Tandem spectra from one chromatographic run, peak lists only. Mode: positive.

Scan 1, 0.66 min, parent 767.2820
mz 453.166 | ab 100
mz 471.166 | ab 4
mz 474.270 | ab 16
mz 513.178 | ab 27
mz 767.282 | ab 3

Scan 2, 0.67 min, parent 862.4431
mz 119.085 | ab 4
mz 281.137 | ab 2
mz 297.133 | ab 9
mz 415.210 | ab 35
mz 431.206 | ab 10
mz 432.237 | ab 18
mz 448.229 | ab 4
mz 453.166 | ab 100
mz 474.274 | ab 5
mz 513.181 | ab 10
mz 767.279 | ab 3
mz 767.500 | ab 2
mz 862.440 | ab 7

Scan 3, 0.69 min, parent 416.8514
mz 91.054 | ab 3
mz 117.070 | ab 2
mz 119.086 | ab 100
mz 120.089 | ab 65
mz 121.093 | ab 8
mz 133.064 | ab 7
mz 134.068 | ab 2
mz 135.080 | ab 14
mz 136.084 | ab 8
mz 282.141 | ab 3
mz 295.116 | ab 5

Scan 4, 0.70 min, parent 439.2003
mz 119.086 | ab 1
mz 120.090 | ab 1
mz 135.080 | ab 1
mz 282.141 | ab 1
mz 305.128 | ab 1
mz 416.214 | ab 15
mz 417.216 | ab 20
mz 439.199 | ab 100

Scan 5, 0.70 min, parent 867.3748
mz 451.730 | ab 7
mz 453.166 | ab 100
mz 454.058 | ab 25
mz 454.250 | ab 8
mz 454.394 | ab 33
mz 454.720 | ab 38
mz 454.881 | ab 25
mz 455.062 | ab 12
mz 867.370 | ab 32

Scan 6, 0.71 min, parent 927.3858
mz 453.167 | ab 100
mz 513.118 | ab 3
mz 513.179 | ab 39
mz 867.360 | ab 13
mz 927.380 | ab 23

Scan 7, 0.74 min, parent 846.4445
mz 119.086 | ab 15
mz 135.081 | ab 6
mz 281.139 | ab 19
mz 295.118 | ab 5
mz 397.202 | ab 6
mz 413.897 | ab 3
mz 415.212 | ab 100
mz 432.238 | ab 47
mz 437.195 | ab 4
mz 846.443 | ab 31

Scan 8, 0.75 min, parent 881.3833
mz 437.193 | ab 100
mz 453.166 | ab 12
mz 467.182 | ab 30
mz 851.397 | ab 4
mz 881.383 | ab 7

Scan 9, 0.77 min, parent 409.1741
mz 175.015 | ab 45
mz 227.047 | ab 5
mz 231.079 | ab 7
mz 242.249 | ab 2
mz 275.069 | ab 11
mz 281.142 | ab 4
mz 290.268 | ab 9
mz 313.121 | ab 12
mz 314.123 | ab 11
mz 331.131 | ab 100
mz 369.180 | ab 6
mz 370.185 | ab 16
mz 387.195 | ab 99
mz 409.175 | ab 27

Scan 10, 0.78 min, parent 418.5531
mz 119.086 | ab 100
mz 120.090 | ab 91
mz 121.093 | ab 30
mz 122.096 | ab 3
mz 133.065 | ab 6
mz 135.081 | ab 12
mz 136.083 | ab 13
mz 137.086 | ab 6
mz 175.015 | ab 17
mz 275.067 | ab 9
mz 290.269 | ab 9
mz 313.119 | ab 9
mz 314.121 | ab 7
mz 331.129 | ab 77
mz 369.181 | ab 4
mz 370.186 | ab 9
mz 387.191 | ab 89
mz 409.175 | ab 42

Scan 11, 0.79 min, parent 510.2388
mz 331.131 | ab 7
mz 377.093 | ab 3
mz 387.193 | ab 6
mz 395.100 | ab 7
mz 433.153 | ab 4
mz 451.164 | ab 26
mz 473.265 | ab 100
mz 493.210 | ab 31
mz 510.241 | ab 8

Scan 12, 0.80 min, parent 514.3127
mz 100.114 | ab 4
mz 119.086 | ab 3
mz 331.132 | ab 19
mz 371.230 | ab 5
mz 377.091 | ab 7
mz 387.195 | ab 11
mz 395.103 | ab 21
mz 415.212 | ab 5
mz 433.148 | ab 11
mz 451.161 | ab 74
mz 454.166 | ab 14
mz 472.167 | ab 6
mz 473.149 | ab 3
mz 473.262 | ab 100
mz 493.207 | ab 74
mz 497.363 | ab 7
mz 510.240 | ab 21
mz 514.315 | ab 18

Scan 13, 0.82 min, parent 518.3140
mz 119.086 | ab 22
mz 135.080 | ab 6
mz 281.136 | ab 4
mz 394.091 | ab 2
mz 415.209 | ab 36
mz 443.202 | ab 2
mz 443.239 | ab 4
mz 450.150 | ab 3
mz 453.167 | ab 100
mz 460.268 | ab 8
mz 467.182 | ab 99
mz 501.284 | ab 13
mz 518.313 | ab 8

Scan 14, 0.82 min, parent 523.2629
mz 135.080 | ab 4
mz 260.998 | ab 3
mz 281.142 | ab 3
mz 297.129 | ab 5
mz 394.094 | ab 9
mz 415.211 | ab 41
mz 443.205 | ab 4
mz 443.239 | ab 3
mz 449.143 | ab 5
mz 450.150 | ab 28
mz 453.167 | ab 100
mz 460.269 | ab 5
mz 467.183 | ab 91
mz 501.288 | ab 19
mz 518.273 | ab 3
mz 518.310 | ab 9
mz 518.371 | ab 2
mz 523.265 | ab 68

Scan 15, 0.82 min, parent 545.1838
mz 260.993 | ab 2
mz 393.091 | ab 4
mz 394.090 | ab 8
mz 415.212 | ab 18
mz 425.150 | ab 6
mz 449.146 | ab 6
mz 450.152 | ab 24
mz 453.169 | ab 43
mz 460.271 | ab 3
mz 467.185 | ab 41
mz 489.118 | ab 100
mz 501.282 | ab 10
mz 518.311 | ab 7
mz 523.266 | ab 62
mz 545.182 | ab 74

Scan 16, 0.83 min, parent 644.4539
mz 230.248 | ab 100
mz 415.213 | ab 3
mz 450.153 | ab 3
mz 453.168 | ab 5
mz 467.184 | ab 6
mz 489.120 | ab 39
mz 523.265 | ab 9
mz 545.181 | ab 26
mz 644.445 | ab 26

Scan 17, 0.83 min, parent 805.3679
mz 230.248 | ab 35
mz 391.170 | ab 9
mz 437.193 | ab 100
mz 453.168 | ab 2
mz 489.119 | ab 8
mz 545.179 | ab 5
mz 644.456 | ab 13
mz 805.368 | ab 31

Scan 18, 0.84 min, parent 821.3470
mz 391.168 | ab 5
mz 407.181 | ab 36
mz 437.193 | ab 100
mz 453.167 | ab 74
mz 644.457 | ab 3
mz 805.368 | ab 20

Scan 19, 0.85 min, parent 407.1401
mz 133.066 | ab 4
mz 173.098 | ab 2
mz 175.016 | ab 6
mz 201.129 | ab 2
mz 227.048 | ab 4
mz 230.248 | ab 14
mz 257.057 | ab 12
mz 313.121 | ab 98
mz 369.184 | ab 100
mz 386.214 | ab 14
mz 407.142 | ab 30

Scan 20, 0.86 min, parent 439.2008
mz 119.086 | ab 8
mz 261.116 | ab 3
mz 279.124 | ab 3
mz 313.124 | ab 6
mz 369.184 | ab 11
mz 407.142 | ab 4
mz 407.181 | ab 5
mz 418.221 | ab 12
mz 435.160 | ab 100
mz 439.199 | ab 77

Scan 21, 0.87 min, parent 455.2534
mz 59.063 | ab 40
mz 175.016 | ab 6
mz 331.133 | ab 17
mz 369.185 | ab 4
mz 377.095 | ab 8
mz 387.191 | ab 7
mz 395.104 | ab 19
mz 418.224 | ab 7
mz 429.228 | ab 29
mz 433.158 | ab 6
mz 434.178 | ab 6
mz 435.155 | ab 53
mz 439.199 | ab 67
mz 446.258 | ab 9
mz 446.330 | ab 7
mz 451.164 | ab 100
mz 453.715 | ab 4
mz 455.253 | ab 95

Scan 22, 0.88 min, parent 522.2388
mz 260.991 | ab 5
mz 331.131 | ab 3
mz 337.023 | ab 9
mz 387.198 | ab 2
mz 393.086 | ab 33
mz 395.104 | ab 4
mz 433.158 | ab 2
mz 449.148 | ab 100
mz 451.166 | ab 13
mz 455.170 | ab 58
mz 455.257 | ab 7
mz 466.177 | ab 2
mz 485.160 | ab 5
mz 485.303 | ab 3
mz 493.213 | ab 9
mz 505.223 | ab 5
mz 522.238 | ab 20

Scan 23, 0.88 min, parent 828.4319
mz 119.086 | ab 6
mz 260.995 | ab 6
mz 263.128 | ab 7
mz 337.025 | ab 12
mz 393.088 | ab 43
mz 397.203 | ab 27
mz 414.226 | ab 39
mz 415.209 | ab 7
mz 432.237 | ab 4
mz 449.151 | ab 100
mz 451.168 | ab 9
mz 455.167 | ab 34
mz 455.255 | ab 4
mz 485.287 | ab 2
mz 493.219 | ab 6
mz 505.229 | ab 3
mz 522.242 | ab 12
mz 828.428 | ab 6

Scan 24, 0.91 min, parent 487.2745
mz 59.062 | ab 12
mz 88.113 | ab 5
mz 119.085 | ab 7
mz 161.132 | ab 10
mz 283.172 | ab 5
mz 343.156 | ab 7
mz 355.215 | ab 4
mz 360.194 | ab 3
mz 365.139 | ab 35
mz 381.112 | ab 51
mz 419.186 | ab 58
mz 440.265 | ab 3
mz 457.178 | ab 14
mz 457.252 | ab 81
mz 470.267 | ab 4
mz 484.199 | ab 5
mz 484.307 | ab 100
mz 484.378 | ab 7

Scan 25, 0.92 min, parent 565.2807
mz 59.062 | ab 5
mz 331.131 | ab 13
mz 339.038 | ab 3
mz 377.094 | ab 5
mz 387.196 | ab 9
mz 395.103 | ab 20
mz 433.156 | ab 7
mz 451.166 | ab 100
mz 484.310 | ab 3
mz 495.213 | ab 30
mz 507.230 | ab 5
mz 509.219 | ab 6
mz 513.184 | ab 6
mz 524.260 | ab 15
mz 565.282 | ab 38

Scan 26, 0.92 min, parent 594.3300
mz 88.113 | ab 6
mz 331.131 | ab 12
mz 377.090 | ab 7
mz 387.193 | ab 8
mz 395.104 | ab 19
mz 433.153 | ab 8
mz 449.158 | ab 2
mz 451.163 | ab 100
mz 495.218 | ab 25
mz 507.231 | ab 3
mz 509.225 | ab 8
mz 513.189 | ab 5
mz 524.244 | ab 5
mz 524.267 | ab 8
mz 538.270 | ab 5
mz 565.283 | ab 66
mz 577.268 | ab 3
mz 594.328 | ab 51

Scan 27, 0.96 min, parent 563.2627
mz 59.063 | ab 30
mz 287.072 | ab 2
mz 317.117 | ab 2
mz 343.130 | ab 13
mz 383.130 | ab 2
mz 399.196 | ab 10
mz 399.255 | ab 3
mz 399.305 | ab 2
mz 427.223 | ab 3
mz 459.168 | ab 5
mz 459.188 | ab 3
mz 469.185 | ab 3
mz 469.261 | ab 4
mz 481.209 | ab 3
mz 486.216 | ab 3
mz 486.299 | ab 80
mz 486.380 | ab 5
mz 563.270 | ab 100

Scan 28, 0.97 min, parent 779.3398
mz 365.135 | ab 79
mz 381.108 | ab 12
mz 437.193 | ab 100
mz 459.179 | ab 3
mz 486.299 | ab 15
mz 563.133 | ab 8
mz 563.205 | ab 4
mz 563.271 | ab 51
mz 563.354 | ab 19
mz 779.341 | ab 24

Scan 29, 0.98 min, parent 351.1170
mz 133.064 | ab 3
mz 256.265 | ab 26
mz 283.262 | ab 4
mz 300.289 | ab 3
mz 301.142 | ab 43
mz 301.263 | ab 3
mz 318.119 | ab 6
mz 318.300 | ab 100

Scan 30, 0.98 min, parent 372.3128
mz 59.063 | ab 15
mz 85.030 | ab 5
mz 133.064 | ab 5
mz 159.119 | ab 2
mz 187.111 | ab 2
mz 256.261 | ab 18
mz 301.141 | ab 24
mz 301.258 | ab 4
mz 313.229 | ab 3
mz 318.117 | ab 4
mz 318.300 | ab 73
mz 337.181 | ab 5
mz 351.099 | ab 100
mz 351.198 | ab 6
mz 372.312 | ab 44

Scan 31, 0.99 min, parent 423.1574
mz 133.067 | ab 2
mz 159.119 | ab 2
mz 175.017 | ab 2
mz 256.266 | ab 10
mz 301.140 | ab 15
mz 313.228 | ab 2
mz 318.111 | ab 4
mz 318.302 | ab 40
mz 337.179 | ab 4
mz 350.096 | ab 4
mz 351.101 | ab 60
mz 351.203 | ab 5
mz 355.106 | ab 3
mz 355.286 | ab 2
mz 372.209 | ab 5
mz 372.312 | ab 41
mz 406.169 | ab 6
mz 423.157 | ab 100

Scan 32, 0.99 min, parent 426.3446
mz 88.111 | ab 3
mz 159.115 | ab 2
mz 256.263 | ab 4
mz 301.141 | ab 8
mz 318.300 | ab 24
mz 337.182 | ab 3
mz 350.101 | ab 3
mz 351.099 | ab 32
mz 372.312 | ab 22
mz 406.169 | ab 5
mz 409.313 | ab 7
mz 423.157 | ab 100
mz 423.289 | ab 2
mz 426.345 | ab 11

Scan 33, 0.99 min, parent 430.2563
mz 88.112 | ab 63
mz 119.085 | ab 17
mz 133.064 | ab 14
mz 133.099 | ab 15
mz 135.079 | ab 5
mz 301.135 | ab 9
mz 318.300 | ab 18
mz 351.102 | ab 35
mz 372.312 | ab 25
mz 406.172 | ab 7
mz 409.314 | ab 16
mz 413.196 | ab 9
mz 423.155 | ab 100
mz 426.156 | ab 7
mz 426.237 | ab 5
mz 426.326 | ab 11
mz 426.352 | ab 8
mz 430.256 | ab 23

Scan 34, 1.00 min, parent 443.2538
mz 59.063 | ab 79
mz 119.085 | ab 13
mz 133.066 | ab 14
mz 279.117 | ab 13
mz 301.134 | ab 12
mz 318.305 | ab 17
mz 351.102 | ab 32
mz 372.310 | ab 20
mz 413.196 | ab 14
mz 423.159 | ab 100
mz 426.306 | ab 10
mz 426.352 | ab 17
mz 429.232 | ab 46
mz 429.267 | ab 14
mz 429.324 | ab 18
mz 430.228 | ab 19
mz 430.254 | ab 26
mz 443.249 | ab 61

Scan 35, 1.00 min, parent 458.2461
mz 59.063 | ab 17
mz 119.085 | ab 72
mz 135.080 | ab 11
mz 161.132 | ab 13
mz 162.137 | ab 15
mz 372.309 | ab 15
mz 409.315 | ab 11
mz 423.159 | ab 62
mz 429.223 | ab 29
mz 429.296 | ab 12
mz 430.232 | ab 15
mz 430.265 | ab 13
mz 433.175 | ab 100
mz 441.224 | ab 38
mz 443.113 | ab 24
mz 443.250 | ab 32
mz 450.203 | ab 13
mz 458.252 | ab 29

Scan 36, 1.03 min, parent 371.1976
mz 59.063 | ab 39
mz 185.132 | ab 2
mz 256.264 | ab 7
mz 274.275 | ab 100
mz 315.137 | ab 3
mz 371.200 | ab 17

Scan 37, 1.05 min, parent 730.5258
mz 177.114 | ab 3
mz 274.275 | ab 100
mz 371.197 | ab 3
mz 415.211 | ab 3
mz 415.256 | ab 13
mz 544.181 | ab 4
mz 544.365 | ab 46
mz 555.411 | ab 8
mz 555.433 | ab 4
mz 572.210 | ab 2
mz 572.325 | ab 4
mz 572.367 | ab 2
mz 572.437 | ab 98
mz 730.531 | ab 11

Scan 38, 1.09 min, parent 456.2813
mz 59.062 | ab 11
mz 88.113 | ab 5
mz 119.085 | ab 2
mz 156.139 | ab 15
mz 263.129 | ab 2
mz 321.242 | ab 7
mz 335.126 | ab 100
mz 335.258 | ab 2
mz 397.201 | ab 2
mz 456.286 | ab 62

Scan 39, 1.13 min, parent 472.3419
mz 119.085 | ab 11
mz 135.080 | ab 15
mz 281.139 | ab 10
mz 313.142 | ab 3
mz 337.221 | ab 3
mz 391.169 | ab 4
mz 415.213 | ab 100
mz 427.235 | ab 6
mz 432.237 | ab 14
mz 455.243 | ab 4
mz 472.344 | ab 44

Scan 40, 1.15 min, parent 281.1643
mz 57.071 | ab 8
mz 58.077 | ab 3
mz 95.086 | ab 3
mz 121.030 | ab 8
mz 122.033 | ab 5
mz 123.032 | ab 4
mz 135.079 | ab 2
mz 149.023 | ab 47
mz 149.132 | ab 3
mz 150.026 | ab 80
mz 151.028 | ab 100
mz 151.147 | ab 2
mz 206.088 | ab 3
mz 207.093 | ab 10
mz 263.238 | ab 5
mz 281.168 | ab 15

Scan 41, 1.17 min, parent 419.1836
mz 133.064 | ab 2
mz 135.081 | ab 3
mz 199.072 | ab 15
mz 199.107 | ab 3
mz 207.103 | ab 12
mz 208.106 | ab 4
mz 263.127 | ab 18
mz 264.135 | ab 3
mz 265.138 | ab 3
mz 299.163 | ab 29
mz 317.113 | ab 9
mz 366.269 | ab 3
mz 382.195 | ab 3
mz 397.198 | ab 100
mz 399.201 | ab 8
mz 399.248 | ab 87
mz 399.324 | ab 10
mz 419.183 | ab 88

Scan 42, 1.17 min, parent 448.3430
mz 85.029 | ab 3
mz 121.099 | ab 1
mz 133.102 | ab 1
mz 135.118 | ab 1
mz 144.103 | ab 1
mz 199.073 | ab 3
mz 207.100 | ab 2
mz 263.127 | ab 2
mz 265.138 | ab 1
mz 299.160 | ab 4
mz 317.116 | ab 1
mz 397.199 | ab 22
mz 399.210 | ab 4
mz 399.250 | ab 17
mz 399.312 | ab 1
mz 399.331 | ab 1
mz 419.183 | ab 30
mz 448.343 | ab 100

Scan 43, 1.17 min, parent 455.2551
mz 59.063 | ab 25
mz 119.085 | ab 4
mz 299.159 | ab 4
mz 397.204 | ab 13
mz 399.210 | ab 3
mz 399.249 | ab 9
mz 419.185 | ab 19
mz 448.343 | ab 100
mz 455.252 | ab 15

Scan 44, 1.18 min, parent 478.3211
mz 200.236 | ab 7
mz 263.129 | ab 2
mz 397.202 | ab 10
mz 399.248 | ab 10
mz 419.182 | ab 18
mz 448.342 | ab 100
mz 455.167 | ab 23
mz 455.251 | ab 24
mz 478.322 | ab 54

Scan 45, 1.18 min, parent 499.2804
mz 59.062 | ab 7
mz 200.235 | ab 7
mz 337.271 | ab 2
mz 397.198 | ab 10
mz 399.252 | ab 6
mz 419.182 | ab 15
mz 434.255 | ab 4
mz 448.341 | ab 89
mz 455.168 | ab 25
mz 455.254 | ab 19
mz 455.411 | ab 3
mz 478.232 | ab 4
mz 478.268 | ab 2
mz 478.319 | ab 100
mz 499.278 | ab 9

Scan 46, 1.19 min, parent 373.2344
mz 59.062 | ab 43
mz 129.068 | ab 20
mz 133.063 | ab 41
mz 151.076 | ab 23
mz 152.057 | ab 19
mz 159.117 | ab 37
mz 160.020 | ab 11
mz 161.025 | ab 11
mz 167.106 | ab 8
mz 174.995 | ab 23
mz 233.036 | ab 10
mz 251.051 | ab 24
mz 277.213 | ab 7
mz 300.156 | ab 15
mz 310.184 | ab 15
mz 327.080 | ab 100
mz 327.130 | ab 31
mz 327.244 | ab 39

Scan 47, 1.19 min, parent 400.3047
mz 88.114 | ab 19
mz 119.084 | ab 16
mz 120.091 | ab 10
mz 133.064 | ab 100
mz 151.073 | ab 9
mz 159.118 | ab 16
mz 199.073 | ab 13
mz 233.117 | ab 22
mz 249.113 | ab 40
mz 281.246 | ab 12
mz 300.162 | ab 25
mz 327.072 | ab 20
mz 327.180 | ab 9
mz 327.263 | ab 9
mz 373.196 | ab 20
mz 373.219 | ab 44
mz 373.246 | ab 14
mz 383.276 | ab 11

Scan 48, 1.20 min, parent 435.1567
mz 200.077 | ab 2
mz 239.147 | ab 6
mz 249.114 | ab 8
mz 271.152 | ab 3
mz 300.165 | ab 2
mz 321.139 | ab 3
mz 327.081 | ab 5
mz 373.210 | ab 4
mz 373.236 | ab 4
mz 383.283 | ab 3
mz 400.257 | ab 15
mz 400.327 | ab 3
mz 400.352 | ab 4
mz 418.228 | ab 2
mz 421.139 | ab 6
mz 421.235 | ab 21
mz 424.344 | ab 54
mz 435.155 | ab 100

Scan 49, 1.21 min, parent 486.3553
mz 88.112 | ab 20
mz 133.064 | ab 5
mz 239.150 | ab 4
mz 283.182 | ab 7
mz 299.163 | ab 5
mz 373.207 | ab 5
mz 399.245 | ab 4
mz 400.249 | ab 16
mz 407.346 | ab 5
mz 418.207 | ab 4
mz 421.135 | ab 7
mz 421.239 | ab 17
mz 423.331 | ab 20
mz 424.341 | ab 40
mz 435.158 | ab 100
mz 435.277 | ab 5
mz 440.355 | ab 30
mz 486.352 | ab 11

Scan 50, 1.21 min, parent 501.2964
mz 59.063 | ab 100
mz 119.086 | ab 6
mz 249.116 | ab 6
mz 283.184 | ab 5
mz 400.247 | ab 6
mz 400.276 | ab 4
mz 421.239 | ab 12
mz 423.330 | ab 12
mz 424.285 | ab 4
mz 424.327 | ab 6
mz 424.346 | ab 35
mz 435.156 | ab 81
mz 435.266 | ab 6
mz 440.297 | ab 11
mz 440.358 | ab 24
mz 486.285 | ab 8
mz 486.359 | ab 19
mz 501.296 | ab 100

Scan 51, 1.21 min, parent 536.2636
mz 385.274 | ab 100
mz 435.160 | ab 5
mz 501.298 | ab 10
mz 519.232 | ab 3
mz 526.295 | ab 76

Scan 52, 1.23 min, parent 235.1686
mz 55.058 | ab 7
mz 57.075 | ab 33
mz 133.107 | ab 8
mz 179.104 | ab 34
mz 235.166 | ab 100

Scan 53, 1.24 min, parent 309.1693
mz 59.063 | ab 13
mz 131.087 | ab 5
mz 133.064 | ab 87
mz 151.096 | ab 7
mz 152.095 | ab 5
mz 159.113 | ab 7
mz 212.237 | ab 55
mz 231.100 | ab 32
mz 235.164 | ab 15
mz 235.178 | ab 12
mz 237.218 | ab 7
mz 249.113 | ab 18
mz 249.188 | ab 5
mz 255.236 | ab 13
mz 272.162 | ab 8
mz 272.256 | ab 100
mz 291.222 | ab 6
mz 291.266 | ab 5

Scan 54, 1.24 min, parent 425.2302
mz 133.065 | ab 100
mz 135.081 | ab 9
mz 141.092 | ab 8
mz 159.119 | ab 9
mz 177.130 | ab 5
mz 187.111 | ab 8
mz 212.237 | ab 27
mz 230.242 | ab 5
mz 231.105 | ab 27
mz 235.167 | ab 8
mz 249.112 | ab 18
mz 255.237 | ab 9
mz 272.261 | ab 30
mz 291.158 | ab 13
mz 292.258 | ab 5
mz 309.177 | ab 4
mz 309.211 | ab 11
mz 425.236 | ab 5

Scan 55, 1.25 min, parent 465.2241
mz 133.066 | ab 12
mz 187.111 | ab 3
mz 212.236 | ab 7
mz 231.102 | ab 9
mz 249.112 | ab 8
mz 272.259 | ab 18
mz 291.157 | ab 16
mz 309.204 | ab 4
mz 337.191 | ab 4
mz 405.168 | ab 30
mz 425.133 | ab 4
mz 425.211 | ab 4
mz 425.241 | ab 6
mz 425.345 | ab 21
mz 441.236 | ab 14
mz 441.330 | ab 11
mz 448.167 | ab 7
mz 465.224 | ab 100

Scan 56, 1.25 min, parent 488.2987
mz 119.085 | ab 44
mz 135.083 | ab 15
mz 249.113 | ab 5
mz 272.261 | ab 4
mz 281.143 | ab 4
mz 405.164 | ab 20
mz 415.208 | ab 25
mz 425.146 | ab 5
mz 425.234 | ab 6
mz 425.348 | ab 8
mz 441.223 | ab 4
mz 441.261 | ab 4
mz 465.226 | ab 46
mz 471.273 | ab 25
mz 481.198 | ab 100
mz 481.247 | ab 5
mz 481.297 | ab 3
mz 488.301 | ab 17

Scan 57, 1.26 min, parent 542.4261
mz 88.114 | ab 15
mz 133.088 | ab 15
mz 177.110 | ab 8
mz 184.073 | ab 63
mz 371.230 | ab 23
mz 405.174 | ab 8
mz 415.213 | ab 26
mz 465.223 | ab 25
mz 471.269 | ab 26
mz 481.201 | ab 60
mz 488.308 | ab 11
mz 503.239 | ab 20
mz 513.177 | ab 9
mz 513.302 | ab 53
mz 520.340 | ab 100
mz 525.186 | ab 9
mz 525.402 | ab 11
mz 542.430 | ab 91

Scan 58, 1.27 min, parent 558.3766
mz 88.113 | ab 9
mz 184.073 | ab 83
mz 371.226 | ab 21
mz 415.203 | ab 6
mz 465.226 | ab 8
mz 471.273 | ab 12
mz 481.202 | ab 20
mz 488.304 | ab 6
mz 513.298 | ab 20
mz 520.342 | ab 25
mz 520.363 | ab 7
mz 525.176 | ab 7
mz 525.406 | ab 7
mz 542.337 | ab 23
mz 542.367 | ab 9
mz 542.429 | ab 43
mz 544.343 | ab 100
mz 558.383 | ab 26

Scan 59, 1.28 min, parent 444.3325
mz 147.119 | ab 3
mz 223.051 | ab 12
mz 243.017 | ab 5
mz 249.167 | ab 3
mz 261.161 | ab 2
mz 271.205 | ab 4
mz 279.114 | ab 5
mz 279.177 | ab 5
mz 279.236 | ab 2
mz 319.046 | ab 6
mz 335.178 | ab 5
mz 375.112 | ab 15
mz 427.217 | ab 8
mz 427.302 | ab 4
mz 431.173 | ab 100

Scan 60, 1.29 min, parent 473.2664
mz 59.063 | ab 59
mz 119.085 | ab 7
mz 120.089 | ab 4
mz 223.049 | ab 3
mz 243.020 | ab 2
mz 249.162 | ab 2
mz 271.209 | ab 2
mz 279.113 | ab 2
mz 319.052 | ab 3
mz 335.179 | ab 2
mz 347.320 | ab 2
mz 375.113 | ab 8
mz 427.219 | ab 5
mz 431.172 | ab 56
mz 444.330 | ab 3
mz 444.354 | ab 2
mz 456.244 | ab 11
mz 473.264 | ab 100

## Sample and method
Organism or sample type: Mus musculus
Genotype: wild type
Time: 1 year old
Material: retinal tissue
Title: Metabolomics Workbench ST000682 - GNPS - Retinal tissue knockout to study efflux of cholesterol (AGCA1/G1 double KO - TY and LysM cre) - part II
Tags: Metabolomics Workbench, ST000682, MS analysis
